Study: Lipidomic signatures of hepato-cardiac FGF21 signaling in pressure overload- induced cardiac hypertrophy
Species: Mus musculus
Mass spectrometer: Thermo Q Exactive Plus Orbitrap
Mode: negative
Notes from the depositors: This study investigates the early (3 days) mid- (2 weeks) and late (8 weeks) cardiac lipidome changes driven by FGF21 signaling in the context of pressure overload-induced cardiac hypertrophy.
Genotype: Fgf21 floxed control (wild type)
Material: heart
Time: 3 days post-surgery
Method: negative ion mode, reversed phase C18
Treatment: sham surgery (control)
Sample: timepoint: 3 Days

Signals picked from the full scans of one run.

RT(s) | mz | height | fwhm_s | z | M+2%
610 | 874.4711 | 8.2e4 | 17 | 1 | -
610 | 625.0500 | 7.9e4 | 58 | - | -
610 | 559.0218 | 7.4e4 | 60 | - | -
610 | 281.0057 | 7.0e4 | 61 | - | -
610 | 537.0183 | 6.6e4 | 30 | - | -
611 | 543.0467 | 8.5e4 | 28 | - | -
611 | 193.0861 | 7.1e4 | 28 | - | -
611 | 641.0451 | 6.9e4 | 42 | - | -
612 | 201.8582 | 2.3e5 | 24 | - | -
612 | 655.0414 | 7.4e4 | 14 | - | -
612 | 317.0059 | 7.1e4 | 13 | - | -
612 | 298.9964 | 6.9e4 | 23 | - | -
612 | 435.0080 | 6.7e4 | 32 | - | -
612 | 198.8635 | 1.2e5 | 19 | - | -
612 | 152.9956 | 8.2e4 | 15 | - | -
612 | 157.8997 | 7.3e4 | 17 | - | -
612 | 481.3330 | 7.3e4 | 27 | - | -
612 | 589.0322 | 6.8e4 | 9 | - | -
613 | 940.4875 | 1.3e5 | 8 | - | -
613 | 297.1629 | 7.3e4 | 62 | - | -
613 | 224.9981 | 6.5e4 | 18 | - | -
614 | 230.9880 | 7.4e4 | 7 | - | -
614 | 315.0079 | 7.2e4 | 25 | - | -
614 | 336.9936 | 6.9e4 | 28 | - | -
614 | 459.0278 | 6.8e4 | 34 | - | -
614 | 461.0068 | 6.5e4 | 7 | - | -
614 | 431.0330 | 6.5e4 | 8 | - | -
614 | 347.0141 | 6.6e4 | 25 | - | -
615 | 245.0042 | 1.0e5 | 15 | - | -
615 | 860.5433 | 8.4e4 | 11 | - | -
615 | 905.4408 | 8.3e4 | 9 | - | -
616 | 840.6137 | 1.7e5 | 15 | - | -
616 | 233.0039 | 1.4e5 | 61 | - | -
616 | 371.0154 | 9.0e4 | 64 | - | -
616 | 367.0205 | 7.1e4 | 18 | - | -
616 | 279.0068 | 6.5e4 | 31 | - | -
616 | 301.9561 | 8.3e4 | 10 | - | -
616 | 507.0285 | 6.8e4 | 56 | - | -
617 | 212.9102 | 2.8e5 | 18 | - | -
617 | 818.5725 | 1.3e5 | 11 | 1 | -
617 | 308.9982 | 8.5e4 | 27 | - | -
617 | 220.8869 | 8.3e4 | 17 | - | -
617 | 820.5863 | 7.6e4 | 17 | 1 | -
617 | 289.0119 | 7.3e4 | 28 | - | -
617 | 509.0245 | 6.8e4 | 18 | - | -
617 | 335.0141 | 6.6e4 | 24 | - | -
618 | 215.8454 | 1.3e5 | 11 | - | -
618 | 194.9878 | 9.0e4 | 26 | - | -
618 | 851.5650 | 7.5e4 | 24 | - | -
618 | 287.9041 | 6.5e4 | 9 | - | -
618 | 199.8503 | 8.7e4 | 12 | - | -
619 | 212.9974 | 1.0e5 | 24 | - | -
619 | 206.9720 | 8.9e4 | 14 | - | -
620 | 387.0270 | 1.2e5 | 25 | - | -
620 | 332.9986 | 7.6e4 | 60 | - | -
620 | 332.8276 | 7.5e4 | 8 | - | -
621 | 342.8559 | 3.1e5 | 10 | - | -
621 | 890.6298 | 9.1e4 | 9 | 1 | -
621 | 841.6175 | 8.4e4 | 14 | - | -
621 | 770.5724 | 7.0e4 | 11 | - | -
621 | 353.0049 | 7.0e4 | 28 | - | -
621 | 314.8612 | 6.8e4 | 12 | - | -
621 | 868.6087 | 1.7e5 | 12 | 1 | -
621 | 695.5048 | 9.9e4 | 18 | 1 | -
621 | 202.9389 | 7.4e4 | 31 | - | -
622 | 850.5616 | 1.4e5 | 26 | - | -
622 | 209.0037 | 1.1e5 | 22 | - | -
622 | 368.9999 | 9.5e4 | 30 | - | -
622 | 173.9251 | 8.5e4 | 15 | - | -
622 | 726.5460 | 1.5e5 | 10 | 1 | -
622 | 187.9773 | 1.1e5 | 12 | - | -
622 | 343.8536 | 8.0e4 | 9 | - | -
622 | 320.9983 | 6.6e4 | 22 | - | -
623 | 341.8581 | 1.7e5 | 10 | - | -
623 | 834.6036 | 1.1e5 | 12 | 1 | -
623 | 180.9725 | 8.3e4 | 12 | - | -
623 | 340.8603 | 7.7e4 | 8 | - | -
624 | 164.9958 | 7.5e4 | 22 | - | -
624 | 385.0114 | 7.0e4 | 29 | - | -
624 | 393.0199 | 6.9e4 | 11 | - | -
624 | 389.0061 | 6.7e4 | 21 | - | -
625 | 712.5299 | 2.3e5 | 12 | 1 | -
625 | 415.0215 | 1.1e5 | 25 | - | -
625 | 1030.5402 | 6.9e4 | 8 | - | -
625 | 152.9958 | 9.9e4 | 17 | - | -
625 | 529.0309 | 9.0e4 | 35 | - | -
625 | 321.0183 | 8.2e4 | 28 | - | -
626 | 397.0309 | 7.9e4 | 27 | - | -
627 | 891.4698 | 3.1e5 | 8 | 1 | 15
627 | 1029.5390 | 1.0e5 | 11 | - | -
627 | 437.0236 | 9.6e4 | 25 | - | -
627 | 265.0108 | 9.5e4 | 24 | - | -
627 | 230.9883 | 7.9e4 | 13 | - | -
627 | 301.0120 | 7.9e4 | 25 | - | -
627 | 173.0020 | 7.4e4 | 24 | - | -
627 | 185.0021 | 6.9e4 | 58 | - | -
627 | 305.0035 | 6.5e4 | 14 | - | -
627 | 271.0014 | 6.5e4 | 15 | - | -
628 | 810.5290 | 7.0e4 | 12 | - | -
628 | 575.0167 | 6.4e4 | 25 | - | -
629 | 890.4705 | 1.2e5 | 8 | - | -
629 | 245.0042 | 1.0e5 | 34 | - | -
629 | 195.0066 | 7.7e4 | 28 | - | -
630 | 222.8839 | 7.3e4 | 6 | - | -
630 | 729.0573 | 6.7e4 | 11 | - | -
630 | 1486.0862 | 6.6e4 | 7 | 1 | -
630 | 230.9879 | 6.5e4 | 2 | - | -
631 | 493.0498 | 7.1e4 | 27 | - | -
631 | 623.0345 | 6.7e4 | 15 | - | -
631 | 343.0028 | 6.4e4 | 12 | - | -
631 | 157.8997 | 6.9e4 | 8 | - | -
632 | 525.0192 | 9.2e4 | 61 | - | -
632 | 267.0099 | 8.1e4 | 22 | - | -
632 | 563.0162 | 6.9e4 | 21 | - | -
632 | 334.9977 | 6.8e4 | 3 | - | -
632 | 445.0322 | 8.1e4 | 79 | - | -
632 | 443.0164 | 7.5e4 | 33 | - | -
632 | 696.5071 | 6.6e4 | 2 | - | -
633 | 381.0200 | 9.5e4 | 10 | - | -
633 | 152.9951 | 7.8e4 | 15 | - | -
633 | 840.4715 | 7.3e4 | 10 | - | -
633 | 637.0504 | 6.4e4 | 18 | - | -
634 | 639.0493 | 7.4e4 | 9 | - | -
635 | 918.4362 | 1.5e5 | 11 | - | -
635 | 893.4443 | 9.9e4 | 4 | - | -
636 | 711.5070 | 1.7e5 | 8 | - | -
636 | 779.5592 | 1.3e5 | 11 | - | -
636 | 327.2334 | 8.4e4 | 11 | - | -
636 | 916.4350 | 8.3e4 | 7 | - | -
636 | 317.0068 | 7.5e4 | 25 | - | -
636 | 683.0353 | 6.6e4 | 23 | - | -
636 | 773.8421 | 1.4e5 | 8 | 1 | -
636 | 557.0256 | 7.5e4 | 56 | - | -
636 | 230.9879 | 6.7e4 | 14 | - | -
637 | 637.0334 | 6.7e4 | 10 | - | -
638 | 710.5043 | 3.1e5 | 9 | - | -
638 | 842.5331 | 2.8e5 | 21 | 1 | -
638 | 258.9007 | 2.5e5 | 13 | - | -
638 | 850.4688 | 2.2e5 | 10 | 1 | -
638 | 920.4352 | 2.0e5 | 12 | - | -
638 | 507.0284 | 7.6e4 | 5 | - | -
638 | 527.0155 | 7.2e4 | 67 | - | -
638 | 235.0031 | 6.7e4 | 16 | - | -
638 | 598.5327 | 1.5e5 | 9 | - | -
638 | 775.2562 | 1.3e5 | 11 | 1 | -
638 | 914.4368 | 1.3e5 | 10 | - | -
638 | 509.0243 | 8.4e4 | 159 | - | -
638 | 193.7640 | 7.3e4 | 9 | - | -
638 | 348.9936 | 7.1e4 | 36 | - | -
638 | 605.0267 | 6.6e4 | 39 | - | -
639 | 919.4380 | 1.4e5 | 14 | - | -
639 | 299.0160 | 6.9e4 | 9 | - | -
639 | 689.0268 | 6.4e4 | 39 | - | -
640 | 917.4358 | 1.6e5 | 12 | - | -
640 | 921.4396 | 1.5e5 | 11 | 1 | -
640 | 595.0233 | 8.3e4 | 16 | - | -
640 | 161.8928 | 6.4e4 | 11 | - | -
641 | 524.2786 | 1.1e5 | 7 | - | -
641 | 529.0308 | 1.1e5 | 118 | - | -
641 | 878.4786 | 1.7e5 | 13 | - | -
641 | 880.4801 | 1.4e5 | 4 | - | -
641 | 619.0417 | 7.6e4 | 20 | - | -
641 | 549.0379 | 6.8e4 | 50 | - | -
641 | 631.0411 | 6.6e4 | 26 | - | -
642 | 584.5264 | 1.4e5 | 10 | - | -
642 | 391.2267 | 6.4e4 | 13 | - | -
643 | 187.9408 | 7.6e4 | 28 | - | -
643 | 221.1177 | 7.5e4 | 13 | - | -
643 | 639.0292 | 7.1e4 | 50 | - | -
643 | 599.0348 | 6.9e4 | 29 | - | -
643 | 381.0203 | 6.7e4 | 21 | - | -
643 | 411.0102 | 6.7e4 | 10 | - | -
643 | 916.4356 | 6.6e4 | 6 | - | -
643 | 403.2624 | 6.4e4 | 9 | - | -
644 | 535.0218 | 7.6e4 | 7 | - | -
644 | 331.0228 | 7.3e4 | 22 | - | -
644 | 543.0286 | 6.9e4 | 26 | - | -
644 | 687.0484 | 6.9e4 | 10 | - | -
645 | 1245.7068 | 3.1e5 | 9 | 1 | 43
645 | 369.0360 | 1.0e5 | 122 | - | -
645 | 1086.7278 | 7.2e4 | 9 | - | -
645 | 509.0442 | 7.2e4 | 7 | - | -
645 | 675.0474 | 6.7e4 | 119 | - | -
645 | 567.0285 | 6.6e4 | 72 | - | -
645 | 628.5528 | 2.7e5 | 9 | 1 | -
645 | 157.8997 | 7.6e4 | 11 | - | -
646 | 161.9124 | 8.0e4 | 7 | - | -
646 | 695.5049 | 7.2e4 | 18 | - | -
646 | 1131.7303 | 2.4e5 | 8 | 1 | 31
647 | 1085.7241 | 9.0e4 | 8 | - | -
647 | 413.0260 | 8.5e4 | 16 | - | -
647 | 399.0104 | 7.6e4 | 77 | - | -
647 | 621.0383 | 7.3e4 | 221 | - | -
647 | 473.2831 | 1.5e5 | 14 | - | -
647 | 949.4908 | 9.1e4 | 8 | 1 | -
647 | 511.0401 | 7.7e4 | 238 | - | -
647 | 1072.4045 | 7.1e4 | 18 | - | -
647 | 185.0022 | 6.8e4 | 54 | - | -
648 | 152.9957 | 9.0e4 | 7 | - | -
648 | 952.4864 | 6.5e4 | 8 | - | -
649 | 953.4853 | 2.0e5 | 8 | 1 | -
649 | 214.9931 | 9.2e4 | 155 | - | -
649 | 230.9876 | 6.7e4 | 8 | - | -
651 | 187.9773 | 6.7e4 | 28 | - | -
652 | 913.4457 | 1.0e5 | 9 | - | -
652 | 483.0090 | 7.9e4 | 148 | - | -
652 | 619.0218 | 6.8e4 | 124 | - | -
652 | 303.0076 | 6.5e4 | 48 | - | -
653 | 236.9954 | 7.4e4 | 34 | - | -
653 | 481.0131 | 7.1e4 | 84 | - | -
654 | 1235.8014 | 9.8e4 | 11 | 1 | -
654 | 403.0215 | 7.4e4 | 224 | - | -
656 | 220.8869 | 1.2e5 | 15 | - | -
656 | 230.9882 | 7.9e4 | 9 | - | -
656 | 212.9974 | 9.9e4 | 17 | - | -
656 | 477.0184 | 6.9e4 | 39 | - | -
657 | 343.8536 | 6.8e4 | 24 | - | -
658 | 342.8559 | 3.3e5 | 26 | - | -
660 | 259.9011 | 2.5e5 | 33 | - | -
660 | 675.5176 | 1.5e5 | 11 | - | -
660 | 267.0065 | 8.3e4 | 48 | - | -
660 | 284.9974 | 7.7e4 | 130 | - | -
661 | 907.6286 | 1.4e5 | 23 | - | -
661 | 256.9065 | 1.1e5 | 35 | - | -
661 | 178.9768 | 7.2e4 | 36 | - | -
661 | 349.8174 | 7.2e4 | 16 | - | -
661 | 704.5251 | 6.5e4 | 9 | - | -
661 | 517.0311 | 6.5e4 | 152 | - | -
661 | 894.6252 | 2.1e5 | 14 | 1 | -
661 | 358.9956 | 7.9e4 | 167 | - | -
661 | 277.8750 | 6.5e4 | 32 | - | -
662 | 332.8275 | 1.6e5 | 19 | - | -
662 | 245.0043 | 1.0e5 | 16 | - | -
662 | 230.9880 | 8.1e4 | 5 | - | -
662 | 314.8612 | 8.1e4 | 23 | - | -
663 | 401.8815 | 1.5e5 | 18 | 1 | -
663 | 359.8463 | 1.4e5 | 18 | - | -
663 | 183.8552 | 7.5e4 | 9 | - | -
663 | 220.9838 | 7.2e4 | 147 | - | -
663 | 780.5561 | 3.3e5 | 13 | 1 | 15
663 | 202.8564 | 1.7e5 | 35 | - | -
663 | 341.8582 | 1.6e5 | 21 | - | -
663 | 395.0154 | 7.3e4 | 219 | - | -
663 | 340.9410 | 6.9e4 | 35 | - | -
664 | 906.6251 | 2.1e5 | 23 | - | -
664 | 804.5779 | 9.7e4 | 32 | 1 | -
664 | 736.5205 | 8.9e4 | 12 | - | -
665 | 287.9040 | 2.1e5 | 17 | - | -
665 | 219.8323 | 1.5e5 | 19 | - | -
665 | 229.8613 | 1.4e5 | 16 | - | -
665 | 301.9560 | 1.4e5 | 39 | - | -
665 | 200.8506 | 9.6e4 | 14 | - | -
665 | 762.5460 | 9.3e4 | 13 | - | -
665 | 216.8456 | 8.7e4 | 23 | - | -
665 | 851.5649 | 7.2e4 | 54 | - | -
665 | 297.0170 | 6.4e4 | 57 | - | -
665 | 243.9136 | 6.4e4 | 35 | - | -
666 | 180.9725 | 8.3e4 | 27 | - | -
667 | 243.9530 | 1.2e5 | 36 | - | -
667 | 826.5774 | 9.2e4 | 10 | 1 | -
667 | 230.9881 | 9.0e4 | 8 | - | -
667 | 844.5490 | 7.0e4 | 10 | - | -
667 | 622.5425 | 2.9e5 | 10 | 1 | -
667 | 925.4917 | 2.7e5 | 11 | 1 | 21
667 | 815.6019 | 1.0e5 | 16 | - | -
669 | 262.9953 | 1.2e5 | 48 | - | -
669 | 924.4942 | 1.0e5 | 10 | - | -
669 | 301.0120 | 9.4e4 | 117 | - | -
669 | 802.5784 | 1.4e5 | 12 | - | -
669 | 876.4874 | 1.1e5 | 12 | 1 | -
670 | 814.5983 | 2.0e5 | 17 | - | -
670 | 779.5705 | 1.9e5 | 10 | - | -
671 | 803.5808 | 1.0e5 | 12 | - | -
671 | 245.0043 | 8.4e4 | 13 | - | -
672 | 397.0309 | 8.2e4 | 152 | - | -
672 | 611.0343 | 8.1e4 | 120 | - | -
672 | 367.0204 | 6.6e4 | 47 | - | -
673 | 212.9974 | 9.9e4 | 13 | - | -
673 | 230.9879 | 7.9e4 | 5 | - | -
673 | 860.5824 | 1.0e5 | 28 | - | -
674 | 861.5470 | 8.4e4 | 14 | - | -
675 | 205.0086 | 8.7e4 | 144 | - | -
675 | 1089.4162 | 7.2e4 | 11 | 1 | 76
675 | 702.5362 | 2.1e5 | 13 | - | -
675 | 796.5687 | 8.0e4 | 12 | - | -
676 | 931.4565 | 1.2e5 | 11 | 1 | 39
676 | 481.3330 | 6.6e4 | 40 | - | -
677 | 730.5405 | 1.1e5 | 20 | - | -
677 | 940.4872 | 2.0e5 | 14 | - | -
677 | 212.9973 | 9.9e4 | 13 | - | -
677 | 152.9958 | 8.7e4 | 29 | - | -
677 | 193.0861 | 6.9e4 | 64 | - | -
678 | 849.4586 | 1.1e5 | 15 | - | -
678 | 336.9936 | 6.5e4 | 52 | - | -
678 | 860.5436 | 1.6e5 | 13 | - | -
678 | 943.4904 | 1.3e5 | 12 | - | -
679 | 800.4549 | 7.0e4 | 16 | - | -
680 | 917.4854 | 1.0e5 | 12 | - | -
681 | 867.6329 | 1.0e5 | 15 | - | -
681 | 868.4821 | 7.7e4 | 10 | - | -
681 | 818.5719 | 2.5e5 | 12 | 1 | 17
681 | 230.9882 | 7.9e4 | 13 | - | -
681 | 281.0057 | 7.0e4 | 55 | - | -
682 | 736.5721 | 8.1e4 | 11 | 1 | -
683 | 866.6295 | 2.0e5 | 18 | - | -
683 | 332.8273 | 6.7e4 | 7 | - | -
684 | 351.0091 | 1.3e5 | 160 | - | -
684 | 152.9957 | 8.8e4 | 4 | - | -
684 | 819.5366 | 7.3e4 | 13 | - | -
684 | 331.0031 | 6.9e4 | 150 | - | -
685 | 746.5511 | 7.8e4 | 13 | - | -
687 | 818.5333 | 1.4e5 | 11 | - | -
687 | 885.6341 | 7.9e4 | 11 | - | -
687 | 1048.4045 | 6.6e4 | 9 | - | -
687 | 889.4458 | 1.5e5 | 9 | 1 | 50
689 | 932.6399 | 9.0e4 | 16 | - | -
689 | 539.0350 | 8.1e4 | 159 | - | -
689 | 230.9881 | 7.2e4 | 4 | - | -
690 | 856.6088 | 2.3e5 | 17 | - | -
690 | 579.0282 | 1.0e5 | 82 | - | -
690 | 212.9973 | 9.6e4 | 9 | - | -
690 | 848.4759 | 9.0e4 | 8 | - | -
690 | 898.4762 | 1.9e5 | 14 | - | -
690 | 451.0028 | 7.4e4 | 63 | - | -
690 | 335.0142 | 6.6e4 | 45 | - | -
690 | 495.0289 | 6.5e4 | 129 | - | -
691 | 908.6307 | 2.0e5 | 15 | 1 | -
691 | 353.0248 | 8.2e4 | 54 | - | -
691 | 491.0341 | 6.8e4 | 155 | - | -
692 | 255.0061 | 7.2e4 | 138 | - | -
692 | 523.0403 | 7.0e4 | 109 | - | -
692 | 230.9880 | 6.6e4 | 3 | - | -
692 | 952.5592 | 3.0e5 | 16 | 1 | -
692 | 182.9864 | 6.6e4 | 52 | - | -
693 | 743.6122 | 2.2e5 | 11 | 1 | -
693 | 857.6113 | 1.3e5 | 15 | - | -
693 | 152.9957 | 1.0e5 | 10 | - | -
693 | 581.0441 | 6.5e4 | 59 | - | -
694 | 871.6168 | 1.5e5 | 16 | - | -
694 | 820.6192 | 1.1e5 | 11 | - | -
694 | 793.6003 | 1.0e5 | 13 | - | -
695 | 917.6072 | 3.2e5 | 12 | 1 | 20
695 | 431.0164 | 8.0e4 | 110 | - | -
695 | 831.6519 | 7.6e4 | 13 | - | -
695 | 743.5980 | 2.7e5 | 11 | 1 | -
695 | 477.0183 | 6.8e4 | 104 | - | -
695 | 230.9877 | 6.6e4 | 5 | - | -
697 | 872.6200 | 7.6e4 | 15 | - | -
697 | 830.6486 | 2.6e5 | 14 | - | -
697 | 880.4810 | 1.0e5 | 9 | 1 | -
697 | 954.5614 | 8.2e4 | 16 | - | -
697 | 643.0410 | 7.1e4 | 154 | - | -
698 | 951.5602 | 1.8e5 | 16 | - | -
698 | 924.4927 | 1.6e5 | 12 | - | -
698 | 929.4851 | 6.5e4 | 11 | - | -
699 | 519.0269 | 9.9e4 | 251 | - | -
699 | 962.6795 | 7.1e4 | 10 | - | -
699 | 844.5487 | 7.1e4 | 14 | - | -
699 | 212.9973 | 1.1e5 | 13 | - | -
699 | 245.0042 | 9.1e4 | 24 | - | -
699 | 827.6207 | 8.2e4 | 11 | 1 | -
700 | 915.4619 | 7.3e4 | 14 | 1 | -
701 | 230.9881 | 8.9e4 | 6 | - | -
702 | 789.5648 | 1.8e5 | 16 | - | -
702 | 347.0342 | 6.6e4 | 56 | - | -
703 | 220.8868 | 1.1e5 | 13 | - | -
704 | 802.5776 | 1.7e5 | 13 | - | -
705 | 818.5717 | 2.4e5 | 23 | - | -
705 | 217.0088 | 6.8e4 | 149 | - | -
705 | 287.0126 | 6.6e4 | 88 | - | -
706 | 289.0119 | 8.5e4 | 55 | - | -
706 | 746.5720 | 6.8e4 | 13 | - | -
707 | 954.5242 | 9.7e4 | 13 | - | -
707 | 152.9958 | 7.8e4 | 7 | - | -
707 | 920.5706 | 9.2e4 | 17 | 1 | -
707 | 314.8610 | 8.9e4 | 19 | - | -
708 | 702.5457 | 1.8e5 | 19 | - | -
708 | 955.5229 | 1.6e5 | 12 | 1 | -
708 | 187.1060 | 8.2e4 | 221 | - | -
708 | 397.0111 | 7.5e4 | 84 | - | -
709 | 258.9009 | 2.3e5 | 14 | - | -
709 | 201.8582 | 1.7e5 | 13 | - | -
709 | 557.0256 | 7.1e4 | 126 | - | -
709 | 874.5803 | 6.8e4 | 12 | - | -
709 | 212.9102 | 2.4e5 | 18 | - | -
710 | 215.8453 | 1.5e5 | 12 | - | -
710 | 703.5489 | 7.6e4 | 18 | - | -
710 | 199.8502 | 7.5e4 | 12 | - | -
710 | 794.5733 | 1.2e5 | 12 | - | -
711 | 321.0183 | 8.6e4 | 167 | - | -
711 | 223.0195 | 7.9e4 | 141 | - | -
711 | 198.8636 | 7.9e4 | 16 | - | -
711 | 245.0042 | 7.1e4 | 5 | - | -
711 | 356.9082 | 7.0e4 | 13 | - | -
712 | 343.8534 | 1.1e5 | 20 | - | -
712 | 212.9973 | 8.6e4 | 3 | - | -
712 | 483.0455 | 7.8e4 | 97 | - | -
712 | 909.6444 | 7.8e4 | 14 | - | -
712 | 341.8580 | 2.9e5 | 24 | - | -
712 | 332.8274 | 9.3e4 | 15 | - | -
